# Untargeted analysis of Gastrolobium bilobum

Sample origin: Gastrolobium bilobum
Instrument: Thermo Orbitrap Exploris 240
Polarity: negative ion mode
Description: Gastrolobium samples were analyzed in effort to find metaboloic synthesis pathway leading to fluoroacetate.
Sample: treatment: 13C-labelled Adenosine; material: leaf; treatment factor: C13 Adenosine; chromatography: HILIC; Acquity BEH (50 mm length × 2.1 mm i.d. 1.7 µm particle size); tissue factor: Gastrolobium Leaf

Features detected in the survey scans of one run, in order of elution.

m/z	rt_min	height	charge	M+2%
327.130	2.03	3.9e5	1	-
105.019	2.03	3.3e5	-	-
322.013	2.03	2.4e5	-	-
402.162	2.03	2.1e5	-	-
441.123	2.03	2.0e5	1	-
390.125	2.03	2.0e5	-	-
363.106	2.03	1.2e5	-	-
99.009	2.03	9.6e4	-	-
188.942	2.03	8.6e4	-	-
337.034	2.03	7.8e4	-	-
210.984	2.03	6.7e4	-	-
326.966	2.03	6.2e4	-	-
298.114	2.03	5.9e4	-	-
101.024	2.03	5.8e4	-	-
200.973	2.03	4.9e4	-	-
254.026	2.03	5.0e5	-	-
258.979	2.03	4.4e5	1	-
229.937	2.03	4.0e5	-	-
446.188	2.03	3.5e5	1	-
163.061	2.03	3.3e5	-	-
233.929	2.03	2.0e5	-	-
302.047	2.03	1.9e5	-	-
310.078	2.03	1.5e5	-	-
173.009	2.03	8.9e4	-	-
304.985	2.03	8.6e4	-	-
246.059	2.03	8.5e4	-	-
217.947	2.03	7.9e4	-	-
237.025	2.03	7.6e4	-	-
327.079	2.03	7.3e4	-	-
292.016	2.03	6.5e4	-	-
285.963	2.03	6.3e4	-	-
256.086	2.03	6.2e4	-	-
395.066	2.03	5.8e4	-	-
176.010	2.03	5.8e4	-	-
74.025	2.03	5.8e4	-	-
291.936	2.03	5.6e4	-	-
463.054	2.03	5.6e4	-	-
216.034	2.03	5.5e4	-	-
353.951	2.03	5.0e4	-	-
304.034	2.03	1.9e5	-	-
215.949	2.03	9.8e4	-	-
290.086	2.03	8.7e4	-	-
457.988	2.03	7.0e4	-	-
372.021	2.03	6.3e4	-	-
331.969	2.03	5.2e4	-	-
390.001	2.03	1.4e5	-	-
388.146	2.03	1.0e5	-	-
371.120	2.03	9.6e4	-	-
217.976	2.03	8.4e4	-	-
226.997	2.03	7.9e4	-	-
182.978	2.03	7.6e4	-	-
421.938	2.03	5.0e4	-	-
269.088	2.04	2.9e5	-	-
68.996	2.04	1.3e5	-	-
182.057	2.04	7.4e4	-	-
332.084	2.04	7.7e4	-	-
305.064	2.04	6.7e4	-	-
180.900	2.04	5.3e4	-	-
357.104	2.04	5.2e4	-	-
239.066	2.04	1.8e5	-	-
307.052	2.04	9.8e4	-	-
174.956	2.04	5.6e4	-	-
217.083	2.05	5.1e5	-	-
375.040	2.05	7.4e4	-	-
200.054	2.05	5.8e4	-	-
344.040	2.05	4.3e5	1	-
366.023	2.05	6.8e4	-	-
182.985	2.05	1.6e5	-	-
68.996	2.05	1.2e5	-	-
146.966	2.06	4.1e5	-	-
225.062	2.06	1.1e5	-	-
234.023	2.06	8.7e4	-	-
367.907	2.06	3.6e5	-	-
326.903	2.06	2.2e5	-	-
452.923	2.06	9.8e4	-	-
197.963	2.06	2.2e5	-	-
394.891	2.06	2.1e5	-	-
258.916	2.06	1.8e5	-	-
435.894	2.06	1.1e5	-	-
190.928	2.06	4.8e5	-	-
203.104	2.06	7.4e4	-	-
462.878	2.06	6.1e4	-	-
294.044	2.06	5.7e4	-	-
327.031	2.06	5.4e4	-	-
247.960	2.07	5.3e4	-	-
228.049	2.07	5.9e4	-	-
299.919	2.07	6.1e5	1	-
160.062	2.07	1.7e5	-	-
349.867	2.08	6.1e4	-	-
227.061	2.08	5.6e4	-	-
311.098	2.08	5.5e4	-	-
307.067	2.08	5.2e4	-	-
377.086	2.08	6.3e5	1	32
341.109	2.08	5.4e5	1	10
390.124	2.08	2.8e5	1	11
491.162	2.08	2.1e5	1	-
533.172	2.08	2.0e5	1	-
505.099	2.08	1.3e5	-	-
447.136	2.08	1.2e5	-	-
551.183	2.08	1.2e5	-	-
521.172	2.08	7.0e4	-	-
533.136	2.08	6.9e4	-	-
507.156	2.08	6.9e4	-	-
50.567	2.08	5.9e4	-	-
591.076	2.08	5.5e4	-	-
93.008	2.08	4.8e5	-	-
407.114	2.08	1.1e5	-	-
182.999	2.08	7.9e4	-	-
431.141	2.08	7.8e4	-	-
550.024	2.08	6.6e4	-	-
472.092	2.08	5.7e4	-	-
210.884	2.08	5.0e4	-	-
418.120	2.08	6.1e5	1	-
469.118	2.08	4.6e5	1	-
355.125	2.08	2.5e5	1	-
391.102	2.08	2.4e5	1	33
523.089	2.08	1.9e5	1	-
505.177	2.08	9.7e4	-	-
519.114	2.08	5.7e4	-	-
225.062	2.09	2.9e5	-	-
547.188	2.09	9.0e4	-	-
461.151	2.09	7.7e4	-	-
215.033	2.09	6.3e4	-	-
368.908	2.09	5.5e4	-	-
68.996	2.09	1.1e5	-	-
146.966	2.09	3.2e5	-	-
276.034	2.09	2.8e5	-	-
259.044	2.10	2.0e5	-	-
359.120	2.10	5.7e5	1	-
376.110	2.10	2.8e5	-	-
427.107	2.10	2.8e5	1	-
349.091	2.10	1.5e5	-	-
182.978	2.10	8.2e4	-	-
417.012	2.10	6.4e4	-	-
189.088	2.10	1.7e5	-	-
349.024	2.10	1.4e5	-	-
349.075	2.10	8.1e4	-	-
281.088	2.10	5.8e5	1	-
459.183	2.10	2.0e5	-	-
203.104	2.11	1.7e5	-	-
325.125	2.11	9.5e4	-	-
203.020	2.11	7.1e4	-	-
459.043	2.11	6.6e4	-	-
230.039	2.11	4.1e5	-	-
381.100	2.11	3.8e5	1	-
281.037	2.11	3.8e5	-	-
285.990	2.11	3.7e5	1	-
127.051	2.11	3.3e5	-	-
329.058	2.11	1.7e5	-	-
391.056	2.11	1.4e5	-	-
449.088	2.11	1.0e5	-	-
432.059	2.11	8.5e4	-	-
239.065	2.11	8.2e4	-	-
481.164	2.11	7.9e4	-	-
259.055	2.11	7.1e4	-	-
227.061	2.11	6.7e4	-	-
393.063	2.11	5.0e4	-	-
88.004	2.11	5.0e4	-	-
291.131	2.11	5.6e5	1	-
207.051	2.11	8.8e4	-	-
273.020	2.11	7.0e4	-	-
319.026	2.11	6.0e4	-	-
487.179	2.11	5.8e4	-	-
146.059	2.11	5.6e4	-	-
89.024	2.11	5.4e5	-	-
128.035	2.11	8.7e4	-	-
272.087	2.12	3.1e5	-	-
299.097	2.12	1.4e5	-	-
118.051	2.12	1.0e5	-	-
391.033	2.12	6.2e4	-	-
172.023	2.12	3.3e5	-	-
290.969	2.12	3.0e5	-	-
231.060	2.12	3.0e5	-	-
288.031	2.12	2.7e5	-	-
343.099	2.12	1.6e5	-	-
277.115	2.12	1.2e5	-	-
68.996	2.12	9.8e4	-	-
411.086	2.12	9.3e4	-	-
270.021	2.12	8.9e4	-	-
408.881	2.12	5.5e4	-	-
57.983	2.12	5.0e4	-	-
135.030	2.12	2.2e5	-	-
258.071	2.12	2.2e5	-	-
180.059	2.12	1.8e5	-	-
311.022	2.12	1.8e5	-	-
245.963	2.12	1.4e5	-	-
116.929	2.12	1.2e5	-	-
193.035	2.12	1.2e5	-	-
267.021	2.12	1.1e5	-	-
391.871	2.12	1.1e5	-	-
254.015	2.12	8.5e4	-	-
383.083	2.12	8.0e4	-	-
346.978	2.12	7.4e4	-	-
248.922	2.12	6.3e4	-	-
243.035	2.12	4.3e5	-	-
383.119	2.12	1.9e5	-	-
236.078	2.12	1.8e5	-	-
302.072	2.12	1.5e5	-	-
441.071	2.12	9.8e4	-	-
161.046	2.12	8.8e4	-	-
141.936	2.12	7.7e4	-	-
186.958	2.12	6.0e4	-	-
388.876	2.12	5.1e4	-	-
93.008	2.12	4.7e5	-	-
254.052	2.12	2.5e5	-	-
249.942	2.12	2.2e5	-	-
75.009	2.12	2.1e5	-	-
185.947	2.12	2.0e5	-	-
93.021	2.12	1.6e5	-	-
186.934	2.12	1.6e5	-	-
143.952	2.12	1.5e5	-	-
203.937	2.12	1.4e5	-	-
571.120	2.12	1.1e5	-	-
397.070	2.12	8.5e4	-	-
148.033	2.12	6.7e4	-	-
527.119	2.12	6.0e4	-	-
367.074	2.13	6.1e5	-	-
385.121	2.13	5.1e5	1	-
238.043	2.13	4.4e5	-	-
188.942	2.13	4.2e5	-	-
301.949	2.13	4.1e5	-	-
355.111	2.13	1.5e5	-	-
157.931	2.13	1.3e5	-	-
421.088	2.13	1.3e5	-	-
385.085	2.13	1.3e5	-	-
325.100	2.13	1.0e5	-	-
374.087	2.13	8.9e4	-	-
349.036	2.13	6.8e4	-	-
389.058	2.13	6.8e4	-	-
57.983	2.13	5.6e4	-	-
274.973	2.13	2.2e5	-	-
438.111	2.13	1.9e5	-	-
341.095	2.13	1.7e5	-	-
339.037	2.13	1.3e5	-	-
305.049	2.13	1.1e5	-	-
129.936	2.13	9.0e4	-	-
527.156	2.13	3.6e5	-	-
289.040	2.13	2.8e5	-	-
175.942	2.13	1.4e5	-	-
189.940	2.13	1.2e5	-	-
549.139	2.13	3.3e5	-	-
115.015	2.13	1.6e5	-	-
173.009	2.13	1.3e5	-	-
359.043	2.13	1.2e5	-	-
142.945	2.13	8.1e4	-	-
307.101	2.14	4.9e5	-	-
158.021	2.14	2.2e5	-	-
72.009	2.14	1.4e5	-	-
111.009	2.14	1.3e5	-	-
291.070	2.14	1.1e5	-	-
189.946	2.14	8.3e4	-	-
129.019	2.14	3.3e5	-	-
176.044	2.14	2.9e5	-	-
87.009	2.14	1.5e5	-	-
100.934	2.14	1.4e5	-	-
114.020	2.14	1.3e5	-	-
365.066	2.14	8.3e4	-	-
195.033	2.14	7.3e4	-	-
304.931	2.14	7.1e4	-	-
160.025	2.14	6.7e4	-	-
115.004	2.14	7.5e4	-	-
493.074	2.14	1.4e5	-	-
116.929	2.14	9.9e4	-	-
186.982	2.14	8.3e4	-	-
167.023	2.14	5.8e4	-	-
297.032	2.15	4.6e5	-	-
404.028	2.15	2.0e5	-	-
397.070	2.15	1.9e5	-	-
163.061	2.15	1.7e5	-	-
227.055	2.15	1.1e5	-	-
168.971	2.15	9.7e4	-	-
99.009	2.15	8.9e4	-	-
161.046	2.15	8.0e4	-	-
363.025	2.15	3.1e5	-	-
483.118	2.15	1.7e5	-	-
339.962	2.15	8.5e4	-	-
439.117	2.15	3.3e5	1	-
323.110	2.15	2.1e5	-	-
301.056	2.15	1.7e5	-	-
449.073	2.15	1.1e5	-	-
66.010	2.15	1.1e5	-	-
227.060	2.15	9.4e4	-	-
517.060	2.15	9.2e4	-	-
333.042	2.15	7.9e4	-	-
194.042	2.15	7.2e4	-	-
353.069	2.15	4.6e5	-	-
421.057	2.15	8.0e4	-	-
189.005	2.15	7.8e4	-	-
117.019	2.15	7.5e4	-	-
273.021	2.15	7.2e4	-	-
416.092	2.15	6.9e4	-	-
281.986	2.15	6.3e4	-	-
105.019	2.16	1.4e5	-	-
507.104	2.16	1.1e5	-	-
245.040	2.16	1.0e5	-	-
269.980	2.16	1.0e5	-	-
349.036	2.16	6.2e4	-	-
101.024	2.16	5.6e4	-	-
473.162	2.16	5.3e4	-	-
317.980	2.16	2.3e5	-	-
170.057	2.16	8.6e4	-	-
375.052	2.16	3.3e5	-	-
135.030	2.16	1.9e5	-	-
68.996	2.16	7.4e4	-	-
476.099	2.16	6.2e4	-	-
306.142	2.16	6.4e4	-	-
300.081	2.17	5.6e5	1	-
332.019	2.17	1.4e5	-	-
344.082	2.17	1.2e5	-	-
359.045	2.17	1.1e5	-	-
331.984	2.17	9.3e4	-	-
354.961	2.17	6.1e4	-	-
141.936	2.17	5.3e4	-	-
315.081	2.17	5.3e5	-	-
128.035	2.17	5.3e5	-	-
286.974	2.17	3.5e5	1	-
337.063	2.17	2.9e5	-	-
322.063	2.17	2.7e5	-	-
102.056	2.17	2.2e5	-	-
174.088	2.17	2.1e5	-	-
338.109	2.17	1.3e5	-	-
68.996	2.17	1.3e5	-	-
267.953	2.17	1.2e5	-	-
245.971	2.17	8.5e4	-	-
347.019	2.17	7.7e4	-	-
254.052	2.17	7.5e4	-	-
234.832	2.17	7.1e4	-	-
180.981	2.17	6.7e4	-	-
168.028	2.17	6.3e4	-	-
454.118	2.17	5.5e4	-	-
390.870	2.17	3.6e5	-	-
231.919	2.17	1.6e5	-	-
383.120	2.17	1.3e5	-	-
248.922	2.17	9.7e4	-	-
431.092	2.17	8.1e4	-	-
231.912	2.17	6.7e4	-	-
242.052	2.17	3.7e5	-	-
371.120	2.17	3.1e5	-	-
214.033	2.17	2.7e5	-	-
236.015	2.17	1.7e5	-	-
231.023	2.17	1.4e5	-	-
326.110	2.17	7.4e4	-	-
408.881	2.17	6.7e4	-	-
215.033	2.18	6.4e5	-	-
311.110	2.18	5.6e5	1	-
293.049	2.18	3.3e5	-	-
135.030	2.18	1.6e5	-	-
217.030	2.18	1.6e5	-	-
278.052	2.18	7.4e4	-	-
175.072	2.18	5.7e4	-	-
237.062	2.18	1.5e5	-	-
343.046	2.18	7.9e4	-	-
227.053	2.18	6.1e4	-	-
421.057	2.18	5.7e4	-	-
431.012	2.18	5.6e4	-	-
299.919	2.18	3.8e5	-	-
267.021	2.18	2.2e5	-	-
182.999	2.18	7.1e4	-	-
128.960	2.18	6.9e4	-	-
273.020	2.18	6.5e4	-	-
82.972	2.18	6.3e4	-	-
168.989	2.18	6.2e4	-	-
344.964	2.18	5.4e4	-	-
200.037	2.18	4.9e4	-	-
216.024	2.19	3.7e5	-	-
335.009	2.19	1.0e5	-	-
305.013	2.19	9.4e4	-	-
366.946	2.19	7.0e4	-	-
273.979	2.19	5.7e4	-	-
230.971	2.19	1.0e5	-	-
276.976	2.19	5.0e4	-	-
401.142	2.19	1.1e5	-	-
132.868	2.19	5.2e5	-	-
269.088	2.19	2.8e5	-	-
68.996	2.19	1.1e5	-	-
345.092	2.19	5.7e4	-	-
89.024	2.20	5.5e5	-	-
332.084	2.20	2.2e5	-	-
305.064	2.20	1.3e5	-	-
383.082	2.20	1.2e5	-	-
461.151	2.20	6.3e4	-	-
473.162	2.20	5.0e4	-	-
387.115	2.20	3.6e5	1	-
404.105	2.20	2.2e5	1	-
377.086	2.20	1.5e5	-	-
455.102	2.20	1.0e5	-	-
182.978	2.20	8.5e4	-	-
226.996	2.20	9.6e4	-	-
379.083	2.20	6.4e4	-	-
469.118	2.20	9.0e4	-	-
401.130	2.21	1.9e5	1	-
391.102	2.21	8.6e4	-	-
201.136	2.21	6.9e4	-	-
418.120	2.21	1.5e5	-	-
68.996	2.21	1.1e5	-	-
355.125	2.21	7.0e4	-	-
234.023	2.21	5.2e4	-	-
190.888	2.21	5.7e4	-	-
347.034	2.22	1.2e5	-	-
330.044	2.22	5.0e5	1	-
